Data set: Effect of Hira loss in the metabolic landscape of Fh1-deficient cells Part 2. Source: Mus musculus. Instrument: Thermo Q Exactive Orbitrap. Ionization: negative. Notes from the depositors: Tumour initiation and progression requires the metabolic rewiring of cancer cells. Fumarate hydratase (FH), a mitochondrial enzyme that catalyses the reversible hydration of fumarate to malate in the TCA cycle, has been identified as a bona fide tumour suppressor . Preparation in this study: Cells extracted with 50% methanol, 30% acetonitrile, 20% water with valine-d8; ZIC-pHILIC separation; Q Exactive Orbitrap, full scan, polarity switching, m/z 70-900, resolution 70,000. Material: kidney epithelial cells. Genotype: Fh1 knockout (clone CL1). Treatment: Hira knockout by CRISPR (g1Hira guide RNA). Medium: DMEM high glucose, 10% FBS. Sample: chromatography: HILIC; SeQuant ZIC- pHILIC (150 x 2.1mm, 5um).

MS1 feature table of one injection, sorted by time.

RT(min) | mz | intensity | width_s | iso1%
1.46 | 598.288 | 1.5e5 | 8 | -
1.46 | 375.159 | 1.4e5 | 8 | -
1.46 | 329.161 | 1.3e5 | 9 | -
1.46 | 606.341 | 1.3e5 | 5 | -
1.46 | 474.263 | 1.1e5 | 6 | -
1.48 | 554.311 | 6.7e5 | 11 | 31
1.48 | 498.263 | 3.6e5 | 11 | 31
1.48 | 450.263 | 2.7e5 | 10 | -
1.48 | 373.143 | 2.5e5 | 11 | -
1.48 | 166.040 | 2.1e5 | 9 | -
1.48 | 227.129 | 1.7e5 | 14 | -
1.48 | 227.990 | 1.6e5 | 11 | -
1.48 | 353.234 | 1.6e5 | 5 | -
1.48 | 528.294 | 1.6e5 | 6 | -
1.48 | 153.092 | 1.4e5 | 9 | -
1.48 | 199.134 | 1.3e5 | 13 | -
1.48 | 149.009 | 1.3e5 | 6 | -
1.48 | 285.207 | 9.4e4 | 5 | -
1.50 | 211.098 | 3.2e5 | 8 | -
1.50 | 242.176 | 3.0e5 | 6 | -
1.50 | 355.177 | 2.9e5 | 8 | -
1.50 | 167.108 | 2.8e5 | 6 | -
1.50 | 251.129 | 2.3e5 | 8 | -
1.50 | 167.038 | 2.3e5 | 8 | -
1.50 | 448.307 | 1.9e5 | 8 | -
1.50 | 477.168 | 1.9e5 | 15 | -
1.50 | 201.023 | 1.8e5 | 8 | -
1.50 | 386.183 | 1.6e5 | 13 | -
1.50 | 402.177 | 1.5e5 | 13 | -
1.50 | 277.156 | 1.5e5 | 5 | -
1.50 | 248.990 | 1.4e5 | 9 | -
1.50 | 580.326 | 1.4e5 | 9 | -
1.50 | 193.087 | 1.3e5 | 10 | -
1.50 | 242.086 | 1.3e5 | 5 | -
1.50 | 565.350 | 1.2e5 | 9 | -
1.50 | 200.075 | 1.2e5 | 5 | -
1.52 | 238.109 | 5.6e5 | 15 | -
1.52 | 243.171 | 4.7e5 | 6 | -
1.52 | 633.377 | 4.1e5 | 14 | -
1.52 | 285.126 | 3.3e5 | 5 | -
1.52 | 353.161 | 3.0e5 | 9 | -
1.52 | 341.281 | 2.4e5 | 6 | -
1.52 | 351.034 | 2.1e5 | 5 | -
1.52 | 225.113 | 1.7e5 | 8 | -
1.52 | 185.118 | 1.7e5 | 11 | -
1.52 | 191.129 | 1.3e5 | 13 | -
1.52 | 240.144 | 1.1e5 | 13 | -
1.52 | 198.077 | 1.1e5 | 9 | -
1.52 | 93.019 | 1.1e5 | 8 | -
1.52 | 223.098 | 1.0e5 | 8 | -
1.54 | 171.103 | 8.9e5 | 8 | -
1.54 | 229.156 | 4.9e5 | 4 | -
1.54 | 378.242 | 3.8e5 | 5 | -
1.54 | 182.010 | 2.5e5 | 8 | -
1.54 | 227.093 | 2.3e5 | 10 | -
1.54 | 213.113 | 1.6e5 | 9 | -
1.54 | 199.116 | 1.3e5 | 13 | -
1.54 | 127.040 | 1.3e5 | 38 | -
1.54 | 159.103 | 1.2e5 | 5 | -
1.54 | 225.077 | 1.0e5 | 8 | -
1.54 | 209.082 | 9.6e4 | 13 | -
1.54 | 271.119 | 9.1e4 | 10 | -
1.56 | 172.098 | 6.5e5 | 5 | -
1.56 | 131.071 | 4.2e5 | 5 | -
1.56 | 192.067 | 3.6e5 | 5 | -
1.56 | 226.109 | 3.5e5 | 5 | -
1.56 | 215.093 | 3.5e5 | 10 | -
1.56 | 254.698 | 3.3e5 | 5 | -
1.56 | 199.098 | 3.0e5 | 9 | -
1.56 | 143.071 | 3.0e5 | 123 | -
1.56 | 314.172 | 2.9e5 | 4 | -
1.56 | 231.081 | 2.8e5 | 4 | -
1.56 | 206.082 | 2.7e5 | 5 | -
1.56 | 358.199 | 2.7e5 | 5 | -
1.56 | 155.071 | 2.1e5 | 14 | -
1.56 | 235.098 | 2.1e5 | 4 | -
1.56 | 229.108 | 1.9e5 | 4 | -
1.56 | 187.097 | 1.9e5 | 10 | -
1.56 | 243.124 | 1.9e5 | 11 | -
1.56 | 201.113 | 1.6e5 | 14 | -
1.56 | 241.108 | 1.6e5 | 10 | -
1.56 | 173.082 | 1.5e5 | 10 | -
1.56 | 223.109 | 1.5e5 | 4 | -
1.56 | 197.082 | 1.5e5 | 8 | -
1.56 | 231.124 | 1.5e5 | 8 | -
1.56 | 257.103 | 1.5e5 | 6 | -
1.56 | 245.103 | 1.4e5 | 10 | -
1.56 | 231.087 | 1.3e5 | 4 | -
1.56 | 312.146 | 1.2e5 | 4 | -
1.56 | 203.093 | 1.2e5 | 5 | -
1.56 | 259.119 | 1.2e5 | 6 | -
1.56 | 224.093 | 1.1e5 | 4 | -
1.56 | 514.673 | 1.1e5 | 6 | -
1.56 | 217.108 | 1.1e5 | 6 | -
1.56 | 152.072 | 1.1e5 | 20 | -
1.56 | 189.113 | 1.0e5 | 8 | -
1.56 | 196.098 | 9.2e4 | 6 | -
1.56 | 181.087 | 9.1e4 | 8 | -
1.58 | 231.135 | 4.9e5 | 6 | -
1.58 | 156.067 | 3.2e5 | 10 | -
1.58 | 157.051 | 3.0e5 | 24 | -
1.58 | 258.146 | 2.7e5 | 5 | -
1.58 | 153.072 | 2.5e5 | 10 | -
1.58 | 306.077 | 2.1e5 | 26 | -
1.58 | 187.061 | 2.0e5 | 23 | -
1.58 | 170.082 | 1.9e5 | 8 | -
1.58 | 243.088 | 1.6e5 | 13 | -
1.58 | 523.272 | 1.6e5 | 5 | -
1.58 | 199.061 | 1.5e5 | 8 | -
1.58 | 296.114 | 1.4e5 | 5 | -
1.58 | 162.040 | 1.3e5 | 5 | -
1.58 | 191.020 | 1.0e5 | 8 | -
1.58 | 207.087 | 9.8e4 | 6 | -
1.60 | 217.119 | 3.9e5 | 8 | -
1.60 | 389.154 | 3.9e5 | 4 | -
1.60 | 366.166 | 1.8e5 | 5 | -
1.60 | 372.126 | 1.7e5 | 11 | -
1.60 | 281.059 | 1.6e5 | 8 | -
1.60 | 138.086 | 1.6e5 | 5 | -
1.60 | 303.042 | 1.4e5 | 6 | -
1.60 | 142.051 | 1.4e5 | 11 | -
1.60 | 311.114 | 1.4e5 | 8 | -
1.60 | 170.102 | 1.3e5 | 29 | -
1.60 | 219.087 | 1.3e5 | 11 | -
1.60 | 143.035 | 1.2e5 | 40 | -
1.60 | 119.035 | 1.1e5 | 37 | -
1.60 | 329.124 | 1.1e5 | 18 | -
1.60 | 282.099 | 1.0e5 | 11 | -
1.62 | 140.072 | 7.8e5 | 20 | 9
1.62 | 73.030 | 6.1e5 | 54 | -
1.62 | 176.039 | 4.8e5 | 10 | -
1.62 | 394.171 | 4.1e5 | 8 | -
1.62 | 310.130 | 3.9e5 | 10 | 22
1.62 | 205.064 | 3.8e5 | 8 | -
1.62 | 201.077 | 3.1e5 | 23 | -
1.62 | 244.119 | 2.7e5 | 15 | -
1.62 | 187.109 | 2.3e5 | 9 | -
1.62 | 215.056 | 1.4e5 | 18 | -
1.62 | 267.065 | 1.2e5 | 5 | -
1.64 | 187.007 | 6.2e5 | 13 | -
1.64 | 165.019 | 3.4e5 | 35 | -
1.64 | 308.058 | 2.3e5 | 21 | -
1.64 | 201.088 | 1.5e5 | 8 | -
1.64 | 103.015 | 1.3e5 | 29 | -
1.64 | 90.971 | 1.1e5 | 23 | -
1.64 | 245.057 | 1.1e5 | 6 | -
1.66 | 87.009 | 4.4e5 | 63 | -
1.66 | 147.030 | 3.0e5 | 23 | -
1.66 | 146.028 | 2.1e5 | 9 | -
1.66 | 424.176 | 1.6e5 | 9 | -
1.66 | 401.187 | 1.4e5 | 9 | -
1.66 | 174.023 | 1.3e5 | 8 | -
1.66 | 94.993 | 1.1e5 | 20 | -
1.69 | 85.030 | 6.6e5 | 43 | -
1.69 | 84.009 | 6.1e5 | 103 | -
1.69 | 100.023 | 4.7e5 | 9 | -
1.69 | 184.061 | 3.8e5 | 24 | -
1.69 | 456.236 | 3.0e5 | 10 | 32
1.69 | 429.192 | 2.7e5 | 11 | 17
1.69 | 300.028 | 2.5e5 | 10 | -
1.71 | 144.012 | 3.0e5 | 9 | -
1.71 | 146.082 | 2.9e5 | 11 | -
1.71 | 318.029 | 2.4e5 | 5 | -
1.71 | 316.080 | 2.2e5 | 10 | -
1.71 | 298.030 | 2.2e5 | 13 | -
1.71 | 614.356 | 1.5e5 | 14 | 40
1.71 | 219.102 | 1.4e5 | 13 | -
1.71 | 459.197 | 1.0e5 | 8 | -
1.73 | 102.056 | 4.5e5 | 43 | -
1.73 | 254.080 | 1.5e5 | 13 | -
1.73 | 218.117 | 9.6e4 | 10 | -
1.75 | 240.085 | 2.6e5 | 13 | -
1.75 | 564.137 | 1.3e5 | 9 | -
1.75 | 93.019 | 1.2e5 | 120 | -
1.75 | 194.049 | 1.2e5 | 9 | -
1.75 | 375.031 | 9.6e4 | 14 | -
1.77 | 159.066 | 1.8e5 | 37 | -
1.77 | 173.046 | 1.6e5 | 23 | -
1.79 | 192.034 | 2.4e5 | 10 | -
1.79 | 144.067 | 1.6e5 | 16 | -
1.79 | 116.072 | 9.0e4 | 34 | -
1.81 | 129.092 | 1.1e6 | 24 | -
1.81 | 162.023 | 1.4e5 | 9 | -
1.81 | 179.056 | 8.9e4 | 30 | -
1.83 | 137.036 | 1.1e5 | 19 | -
1.83 | 177.023 | 1.0e5 | 6 | -
1.85 | 377.143 | 2.2e5 | 47 | 24
1.85 | 80.917 | 1.0e5 | 28 | -
1.85 | 203.104 | 9.1e4 | 13 | -
1.88 | 206.047 | 3.3e5 | 38 | -
1.88 | 130.051 | 3.1e5 | 19 | -
1.88 | 154.037 | 1.2e5 | 38 | -
1.88 | 286.013 | 1.1e5 | 15 | -
1.88 | 216.088 | 1.0e5 | 14 | -
1.88 | 123.902 | 8.9e4 | 32 | -
1.90 | 190.072 | 8.4e5 | 13 | 8
1.90 | 170.997 | 6.5e5 | 39 | -
1.90 | 73.030 | 5.8e5 | 9 | -
1.90 | 250.037 | 2.4e5 | 34 | -
1.90 | 355.098 | 1.5e5 | 33 | -
1.90 | 146.046 | 1.4e5 | 11 | -
1.90 | 312.011 | 1.3e5 | 32 | -
1.92 | 160.062 | 2.7e5 | 29 | -
1.92 | 290.029 | 1.0e5 | 33 | -
1.94 | 118.051 | 2.3e5 | 38 | -
1.96 | 74.991 | 1.9e5 | 5 | -
1.96 | 272.019 | 1.3e5 | 33 | -
1.96 | 203.002 | 1.0e5 | 19 | -
1.96 | 162.960 | 9.9e4 | 26 | -
1.98 | 75.006 | 3.0e5 | 6 | -
1.98 | 75.002 | 1.1e5 | 8 | -
2.02 | 248.973 | 2.7e5 | 115 | -
2.02 | 75.026 | 1.1e5 | 11 | -
2.04 | 100.986 | 2.5e5 | 14 | -
2.04 | 132.013 | 1.5e5 | 16 | -
2.06 | 219.186 | 1.2e5 | 52 | -
2.06 | 219.185 | 1.2e5 | 49 | -
2.09 | 215.047 | 1.2e5 | 8 | -
2.11 | 108.996 | 1.1e5 | 26 | -
2.11 | 172.991 | 1.1e5 | 21 | -
2.13 | 98.025 | 7.1e5 | 26 | -
2.13 | 74.991 | 2.7e5 | 13 | -
2.15 | 75.002 | 3.1e5 | 9 | -
2.15 | 75.027 | 1.9e5 | 13 | -
2.15 | 92.026 | 9.7e4 | 59 | -
2.19 | 103.999 | 5.2e5 | 107 | -
2.21 | 134.061 | 3.8e5 | 360 | 6
2.21 | 151.040 | 1.7e5 | 122 | -
2.23 | 75.015 | 3.9e5 | 10 | -
2.23 | 75.004 | 2.1e5 | 13 | -
2.23 | 75.027 | 1.5e5 | 15 | -
2.23 | 74.025 | 1.1e5 | 5 | -
2.25 | 75.012 | 2.3e5 | 21 | -
2.25 | 103.077 | 1.0e5 | 25 | -
2.27 | 75.011 | 6.1e5 | 16 | -
2.27 | 75.002 | 2.3e5 | 9 | -
2.29 | 73.030 | 6.4e5 | 55 | -
2.29 | 85.030 | 5.8e5 | 21 | -
2.29 | 98.949 | 3.3e5 | 10 | -
2.29 | 75.015 | 3.1e5 | 6 | -
2.29 | 219.185 | 1.4e5 | 64 | -
2.29 | 100.946 | 1.3e5 | 6 | -
2.32 | 244.171 | 1.5e5 | 39 | -
2.32 | 122.025 | 1.1e5 | 120 | -
2.34 | 138.020 | 8.6e5 | 47 | -
2.34 | 169.066 | 1.2e5 | 36 | -
2.38 | 75.011 | 5.4e5 | 15 | -
2.38 | 188.986 | 5.3e5 | 9 | 5
2.40 | 149.044 | 9.7e4 | 21 | -
2.42 | 281.249 | 5.5e5 | 30 | 19
2.42 | 444.199 | 1.2e5 | 14 | 39
2.44 | 241.145 | 2.5e5 | 31 | -
2.46 | 277.145 | 9.5e4 | 14 | -
2.48 | 293.176 | 8.8e5 | 33 | 22
2.48 | 303.145 | 1.1e5 | 20 | -
2.48 | 330.172 | 9.2e4 | 14 | -
2.50 | 285.135 | 5.7e5 | 35 | 19
2.50 | 262.145 | 1.6e5 | 24 | -
2.50 | 722.514 | 1.3e5 | 16 | -
2.50 | 219.167 | 1.1e5 | 76 | -
2.50 | 387.186 | 9.1e4 | 8 | -
2.50 | 175.061 | 9.1e4 | 24 | -
2.53 | 819.560 | 3.9e5 | 23 | -
2.53 | 100.986 | 3.5e5 | 14 | -
2.53 | 235.122 | 1.6e5 | 25 | -
2.53 | 842.556 | 1.3e5 | 13 | 51
2.53 | 180.034 | 1.1e5 | 16 | -
2.53 | 778.561 | 9.8e4 | 11 | -
2.53 | 746.514 | 9.2e4 | 16 | 60
2.55 | 792.541 | 7.4e5 | 20 | 50
2.55 | 821.576 | 3.2e5 | 16 | -
2.55 | 763.562 | 2.3e5 | 14 | 51
2.55 | 847.592 | 2.1e5 | 19 | 59
2.55 | 844.572 | 1.9e5 | 11 | 48
2.55 | 816.541 | 1.5e5 | 13 | -
2.55 | 137.024 | 1.3e5 | 18 | -
2.55 | 207.012 | 1.3e5 | 10 | -
2.55 | 194.119 | 1.2e5 | 10 | -
2.55 | 328.156 | 1.2e5 | 25 | -
2.55 | 80.012 | 1.2e5 | 10 | -
2.55 | 748.529 | 1.1e5 | 18 | 54
2.55 | 311.169 | 9.9e4 | 15 | -
2.57 | 381.204 | 4.6e5 | 21 | 20
2.57 | 135.971 | 3.4e5 | 8 | -
2.57 | 790.525 | 3.3e5 | 20 | 57
2.57 | 524.279 | 2.9e5 | 9 | 29
2.57 | 584.358 | 2.4e5 | 9 | 35
2.57 | 116.929 | 2.4e5 | 20 | -
2.57 | 462.300 | 2.0e5 | 8 | 22
2.57 | 307.167 | 1.9e5 | 23 | -
2.57 | 764.508 | 1.6e5 | 15 | 44
2.57 | 219.114 | 1.6e5 | 9 | -
2.57 | 269.103 | 1.4e5 | 9 | -
2.59 | 556.326 | 9.8e5 | 6 | -
2.59 | 436.284 | 8.0e5 | 8 | 21
2.59 | 500.279 | 8.0e5 | 8 | -
2.59 | 238.109 | 7.3e5 | 20 | 13
2.59 | 114.936 | 5.2e5 | 6 | -
2.59 | 478.294 | 4.7e5 | 8 | 28
2.59 | 582.342 | 4.6e5 | 8 | 32
2.59 | 464.315 | 4.1e5 | 9 | -
2.59 | 475.256 | 4.0e5 | 4 | -
2.59 | 554.311 | 4.0e5 | 8 | -
2.59 | 248.080 | 3.6e5 | 8 | -
2.59 | 386.183 | 3.2e5 | 13 | -
2.59 | 452.279 | 3.0e5 | 7 | -
2.59 | 227.093 | 2.8e5 | 8 | -
2.59 | 542.347 | 2.8e5 | 8 | -
2.59 | 480.310 | 2.5e5 | 8 | -
2.59 | 105.936 | 2.3e5 | 8 | -
2.59 | 497.168 | 2.0e5 | 6 | -
2.59 | 265.148 | 2.0e5 | 16 | -
2.59 | 325.156 | 1.6e5 | 14 | -
2.59 | 502.296 | 1.4e5 | 8 | -
2.59 | 321.107 | 1.3e5 | 4 | -
2.59 | 342.135 | 1.1e5 | 20 | -
2.59 | 107.934 | 1.0e5 | 11 | -
2.59 | 106.041 | 9.8e4 | 9 | -
2.61 | 597.306 | 1.0e6 | 5 | -
2.61 | 154.087 | 9.1e5 | 10 | -
2.61 | 438.300 | 8.7e5 | 5 | -
2.61 | 621.305 | 7.9e5 | 6 | 34
2.61 | 619.290 | 5.8e5 | 5 | -
2.61 | 152.072 | 3.5e5 | 10 | -
2.61 | 260.129 | 3.3e5 | 11 | -
2.61 | 110.025 | 3.0e5 | 7 | -
2.61 | 450.263 | 3.0e5 | 6 | -
2.61 | 241.072 | 2.7e5 | 5 | -
2.61 | 223.109 | 2.4e5 | 6 | -
2.61 | 225.077 | 1.3e5 | 14 | -
2.61 | 293.151 | 1.3e5 | 6 | -
2.61 | 623.320 | 9.6e4 | 6 | -
2.61 | 254.104 | 9.6e4 | 18 | -
2.63 | 171.066 | 1.1e6 | 5 | -
2.63 | 394.171 | 1.0e6 | 5 | 9
2.63 | 421.215 | 1.0e6 | 4 | -
2.63 | 157.051 | 9.9e5 | 5 | -
2.63 | 187.109 | 9.6e5 | 5 | -
2.63 | 98.025 | 9.4e5 | 15 | -
2.63 | 564.137 | 9.3e5 | 4 | 26
2.63 | 404.189 | 8.9e5 | 15 | 30
2.63 | 152.986 | 8.7e5 | 4 | -
2.63 | 226.108 | 8.6e5 | 5 | -
2.63 | 389.155 | 8.6e5 | 5 | -
2.63 | 153.072 | 7.6e5 | 5 | -
2.63 | 208.065 | 7.6e5 | 4 | -
2.63 | 138.086 | 7.3e5 | 4 | -
2.63 | 131.071 | 6.9e5 | 5 | -
2.63 | 231.135 | 6.7e5 | 4 | -
2.63 | 114.020 | 6.6e5 | 5 | -
2.63 | 162.903 | 6.6e5 | 4 | -
2.63 | 192.067 | 5.0e5 | 4 | -
2.63 | 142.051 | 4.8e5 | 5 | -
2.63 | 164.900 | 4.8e5 | 6 | -
2.63 | 143.071 | 4.5e5 | 29 | -
2.63 | 172.098 | 4.3e5 | 4 | -
2.63 | 102.019 | 4.2e5 | 5 | -
2.63 | 147.066 | 4.0e5 | 4 | -
2.63 | 145.051 | 3.9e5 | 5 | -
2.63 | 397.199 | 3.9e5 | 5 | -
2.63 | 181.071 | 3.9e5 | 6 | -
2.63 | 480.172 | 3.6e5 | 4 | -
2.63 | 224.093 | 3.6e5 | 5 | -
2.63 | 281.060 | 3.5e5 | 5 | -
2.63 | 99.009 | 3.5e5 | 6 | -
2.63 | 125.036 | 3.4e5 | 4 | -
2.63 | 237.092 | 3.3e5 | 5 | -
2.63 | 522.284 | 3.3e5 | 5 | -
2.63 | 170.082 | 3.2e5 | 5 | -
2.63 | 159.066 | 3.2e5 | 13 | -
2.63 | 158.082 | 2.9e5 | 5 | -
2.63 | 227.140 | 2.8e5 | 4 | -
2.63 | 199.097 | 2.8e5 | 5 | -
2.63 | 113.061 | 2.7e5 | 8 | -
2.63 | 123.902 | 2.7e5 | 18 | -
2.63 | 164.035 | 2.6e5 | 14 | -
2.63 | 227.104 | 2.6e5 | 4 | -
2.63 | 187.097 | 1.5e5 | 6 | -
2.63 | 165.055 | 1.2e5 | 4 | -
2.63 | 126.056 | 1.2e5 | 10 | -
2.63 | 243.088 | 1.1e5 | 5 | -
2.65 | 85.030 | 1.1e6 | 8 | -
2.65 | 448.365 | 5.2e5 | 5 | 17
2.65 | 156.067 | 3.8e5 | 9 | -
2.65 | 177.023 | 3.8e5 | 4 | -
2.65 | 258.146 | 3.6e5 | 9 | -
2.65 | 207.087 | 2.5e5 | 4 | -
2.65 | 146.008 | 2.5e5 | 4 | -
2.65 | 272.125 | 2.1e5 | 4 | -
2.65 | 143.035 | 1.9e5 | 8 | -
2.65 | 292.131 | 1.6e5 | 4 | -
2.65 | 173.046 | 1.4e5 | 10 | -
2.67 | 217.119 | 5.9e5 | 10 | -
2.67 | 254.698 | 3.6e5 | 14 | -
2.67 | 80.965 | 3.6e5 | 100 | -
2.67 | 191.083 | 3.3e5 | 4 | -
2.67 | 202.051 | 2.5e5 | 5 | 19
2.67 | 127.040 | 1.8e5 | 8 | -
2.67 | 137.036 | 1.7e5 | 8 | -
2.67 | 454.318 | 1.6e5 | 9 | -
